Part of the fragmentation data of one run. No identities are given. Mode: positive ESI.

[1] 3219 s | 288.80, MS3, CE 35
201.203:100

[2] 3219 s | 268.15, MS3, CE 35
251.973:3 212.157:100 184.049:5

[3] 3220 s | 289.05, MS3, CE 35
271.144:100 261.025:54 229.247:18 214.865:5 195.241:26 168.948:33 162.793:24

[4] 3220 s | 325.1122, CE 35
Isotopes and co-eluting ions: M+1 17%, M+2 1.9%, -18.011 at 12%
307.045:25 297.178:4 288.867:100 288.008:16 270.887:23 269.192:64 268.205:79 258.710:16 252.790:12 241.106:4 217.069:6 162.975:8 144.857:8 126.987:4

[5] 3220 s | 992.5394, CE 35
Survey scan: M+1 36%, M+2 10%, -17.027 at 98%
977.162:62 968.440:32 967.223:100 962.068:29 869.329:43 797.303:57 767.089:14 650.199:68 389.813:14

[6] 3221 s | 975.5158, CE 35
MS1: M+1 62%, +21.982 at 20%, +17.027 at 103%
957.740:100

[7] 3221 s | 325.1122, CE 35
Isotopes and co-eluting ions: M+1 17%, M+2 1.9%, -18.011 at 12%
308.992:24 308.092:15 306.009:19 298.223:20 289.884:100 288.876:29 280.041:20 271.884:34 269.169:13 256.137:20 224.247:13 190.180:22 164.030:14 163.180:20

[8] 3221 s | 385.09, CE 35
367.122:100 365.917:4 349.015:24 330.956:7 325.724:4 324.918:47 311.136:5 306.859:7 295.022:84 283.065:7 276.964:40 275.741:4 264.803:9 258.970:15

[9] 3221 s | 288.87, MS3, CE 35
271.015:100 243.010:27 241.477:21 233.385:47 193.105:25 134.777:39

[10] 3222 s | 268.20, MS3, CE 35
252.246:6 213.291:4 212.128:100

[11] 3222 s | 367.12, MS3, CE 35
348.930:100 339.199:4 336.903:24 330.993:6 322.456:24 319.135:9 309.983:8 300.579:20 289.019:2 276.712:15 274.410:10 247.313:5 234.805:3 209.206:6

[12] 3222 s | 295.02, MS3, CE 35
276.974:100 265.140:15

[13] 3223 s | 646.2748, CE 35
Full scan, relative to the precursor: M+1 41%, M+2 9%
629.348:10 611.245:3 593.478:2 565.874:5 532.047:3 485.333:100 484.221:40 467.364:12 466.411:7 453.436:6 371.041:3 357.047:3 166.218:4

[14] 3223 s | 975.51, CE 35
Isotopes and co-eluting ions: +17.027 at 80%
957.888:100 901.446:38

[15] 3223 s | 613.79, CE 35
604.759:64 596.429:58 595.244:100 578.040:26 551.297:22 542.610:19 513.355:59 468.246:83 445.524:30 436.449:23 417.222:25 385.306:59 359.244:33 349.208:43

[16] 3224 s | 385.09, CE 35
367.694:8 366.874:100 348.976:42 340.238:6 327.402:4 324.968:86 313.047:6 307.062:4 294.908:53 292.341:4 277.034:38 264.881:7 258.902:11 223.010:5

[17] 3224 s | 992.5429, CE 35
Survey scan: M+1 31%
975.214:50 974.523:100 956.455:31 923.095:63 768.614:14 735.040:73 664.481:14

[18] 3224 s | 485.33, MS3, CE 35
468.368:57 467.478:17 386.416:14 334.289:11 323.320:100 322.262:28 235.287:71 234.282:35 221.316:49 177.285:6 163.154:5

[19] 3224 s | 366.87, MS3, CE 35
351.479:7 349.080:100 330.444:8 320.175:7 313.219:5 311.182:25 297.313:7 282.803:6 279.878:5 257.294:23 209.171:5

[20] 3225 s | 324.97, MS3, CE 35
307.088:100 265.255:49 234.929:38

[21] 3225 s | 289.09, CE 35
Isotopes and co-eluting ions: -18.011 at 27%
280.195:15 271.863:7 271.062:100 252.980:24 242.935:12 235.051:5 223.047:10 207.125:5 201.250:4 200.031:6 197.122:4 180.913:6 168.976:6 126.941:54

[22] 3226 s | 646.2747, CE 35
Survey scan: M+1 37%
637.841:2 628.705:3 519.749:4 485.434:100 484.330:56 471.532:4 467.407:22 466.490:8 383.182:3 301.230:3

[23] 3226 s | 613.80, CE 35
596.301:100 595.526:68 583.436:41 578.133:20 554.326:17 549.251:55 523.467:59 468.160:38 463.359:15 433.352:23 417.260:38 338.991:14 308.178:15 293.153:24

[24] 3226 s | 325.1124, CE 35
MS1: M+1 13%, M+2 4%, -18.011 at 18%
289.979:100 285.016:4 280.168:13 269.973:35 269.188:23 259.883:5 241.252:2 126.920:2

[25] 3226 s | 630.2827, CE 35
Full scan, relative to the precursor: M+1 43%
612.450:11 611.417:10 594.256:3 494.511:9 484.331:49 468.409:100 466.261:27 454.379:53 453.344:9 452.302:8 450.325:12 436.344:41 405.140:7 348.430:4

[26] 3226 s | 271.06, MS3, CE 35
253.039:28 242.914:100 225.055:13 170.118:15 96.926:23

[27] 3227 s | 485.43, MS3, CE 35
468.423:55 467.293:40 323.312:100 322.382:6 309.419:7 306.336:18 235.175:32 234.090:83 221.330:26 220.032:15 218.970:27 163.075:11

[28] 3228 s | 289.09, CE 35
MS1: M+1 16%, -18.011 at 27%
272.149:16 271.098:100 261.163:9 252.991:15 247.301:7 245.137:4 241.061:5 226.013:25 198.894:4 194.982:7 181.010:12 167.039:6 151.171:5 126.949:32

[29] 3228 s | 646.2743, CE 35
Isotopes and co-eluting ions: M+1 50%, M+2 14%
629.049:2 617.605:2 616.399:4 610.922:6 604.467:4 526.140:2 497.161:2 485.436:100 484.266:29 467.506:5 466.362:6 452.127:3

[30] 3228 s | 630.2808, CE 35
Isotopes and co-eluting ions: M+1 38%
612.488:5 611.678:8 603.068:5 559.339:4 503.764:4 494.055:5 484.399:63 468.290:100 466.305:42 454.446:4 450.327:15 445.502:4 436.456:36 330.384:3

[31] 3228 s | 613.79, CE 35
595.320:42 570.854:49 568.940:30 541.743:28 493.299:32 467.319:100 451.689:39 450.698:25 449.237:36 436.299:53 433.995:56 385.217:24 338.868:22 289.265:39

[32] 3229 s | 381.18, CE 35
363.094:11 261.146:30 235.158:100 218.119:3 217.131:9 147.069:6

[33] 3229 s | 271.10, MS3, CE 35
252.967:22 244.416:35 235.224:100 225.364:66 222.851:31 210.238:45 193.037:23

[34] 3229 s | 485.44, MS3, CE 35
468.378:81 323.372:100 322.331:25 306.050:16 251.989:15 235.050:26 233.916:12 220.146:28 177.947:32

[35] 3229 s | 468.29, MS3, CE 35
451.349:45 322.263:42 292.359:35 277.229:32 275.384:44 204.005:100 177.075:17 155.092:20 147.055:18 145.028:14

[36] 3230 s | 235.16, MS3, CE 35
218.173:100 175.819:6 147.014:5 115.084:2 113.926:5

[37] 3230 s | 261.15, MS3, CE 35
147.042:100

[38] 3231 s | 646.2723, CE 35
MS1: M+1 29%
628.867:2 600.254:3 586.567:4 484.342:100 470.292:4 466.485:22 452.315:8

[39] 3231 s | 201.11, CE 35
182.903:100 156.045:2

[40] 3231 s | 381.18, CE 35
363.068:4 345.206:3 281.154:5 261.188:25 235.089:100 218.187:10 217.043:9 177.082:2 146.888:8

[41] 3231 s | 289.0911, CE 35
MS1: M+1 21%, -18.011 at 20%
279.962:13 271.150:100 252.877:29 248.108:6 244.866:8 243.043:13 241.141:7 225.101:11 222.906:9 199.884:18 198.912:5 172.203:6 151.176:7 127.020:45

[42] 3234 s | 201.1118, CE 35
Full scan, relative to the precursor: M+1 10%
182.916:100

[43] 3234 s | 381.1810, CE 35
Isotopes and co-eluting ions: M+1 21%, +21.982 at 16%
364.288:3 363.225:11 281.127:6 261.204:29 235.165:100 218.113:5 217.185:13 147.111:10

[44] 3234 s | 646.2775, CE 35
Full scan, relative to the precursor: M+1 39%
627.971:2 484.284:100 466.392:16 452.447:7

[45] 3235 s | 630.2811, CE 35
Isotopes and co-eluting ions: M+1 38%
612.331:9 591.023:4 571.709:5 569.598:6 558.439:5 485.568:5 484.298:41 468.330:100 466.448:37 454.373:21 451.271:5 450.379:13 436.351:28 426.349:4

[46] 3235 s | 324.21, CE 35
306.123:3 268.153:100 212.191:3

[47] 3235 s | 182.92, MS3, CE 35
164.956:100 155.050:8 146.933:5 141.004:8 139.013:3 137.031:9 93.139:2 74.909:2

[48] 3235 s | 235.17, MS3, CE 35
218.159:100 176.158:3 146.964:9 121.975:2 115.113:3 113.945:2

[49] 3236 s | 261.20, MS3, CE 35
147.031:100

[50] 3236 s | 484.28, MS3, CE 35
466.638:4 413.231:14 322.318:100 304.786:17 250.918:8 234.186:15 221.940:14 219.916:28 145.142:4

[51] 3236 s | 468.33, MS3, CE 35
451.385:94 450.697:61 322.317:92 317.764:8 304.786:14 292.354:100 275.467:18 248.345:5 234.247:52 203.988:63 176.961:16 156.994:17 146.998:12 144.821:11

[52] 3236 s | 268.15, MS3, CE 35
252.239:5 212.032:100

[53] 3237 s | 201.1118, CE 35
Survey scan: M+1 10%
182.917:100

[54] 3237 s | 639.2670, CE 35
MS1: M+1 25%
617.448:3 531.229:2 451.270:2 439.248:100

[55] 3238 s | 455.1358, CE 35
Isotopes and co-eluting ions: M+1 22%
437.167:100 436.195:31 418.138:6 408.722:2 300.232:5 273.116:4 255.099:44 254.107:2 236.911:6

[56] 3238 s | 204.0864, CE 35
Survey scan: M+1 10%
186.099:32 167.910:100 162.113:3 156.030:19 150.046:11 144.934:4 143.941:14 137.999:33 126.018:22 113.983:66 96.001:16

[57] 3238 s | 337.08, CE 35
319.879:6 319.079:61 313.760:18 301.186:3 296.012:100 294.938:11 293.328:5 291.204:13 289.219:7 283.281:10 279.269:3 277.316:4 258.045:5 216.746:6

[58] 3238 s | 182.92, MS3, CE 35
165.072:100 146.993:7 139.429:3 137.017:26 118.960:2

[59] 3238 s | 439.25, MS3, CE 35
421.801:3 421.187:30 257.172:5 256.531:16 239.145:100 220.941:6 188.417:2

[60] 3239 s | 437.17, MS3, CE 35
419.273:15 409.010:3 401.235:3 393.352:4 375.173:5 255.016:100 237.011:39 218.986:8 210.010:3 165.063:3

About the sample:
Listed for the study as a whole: food metagenome, blank sample
Acquired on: LTQ-FT (Thermo Fisher Scientific)
Sample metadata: organism: food metagenome; food: Honey
Project: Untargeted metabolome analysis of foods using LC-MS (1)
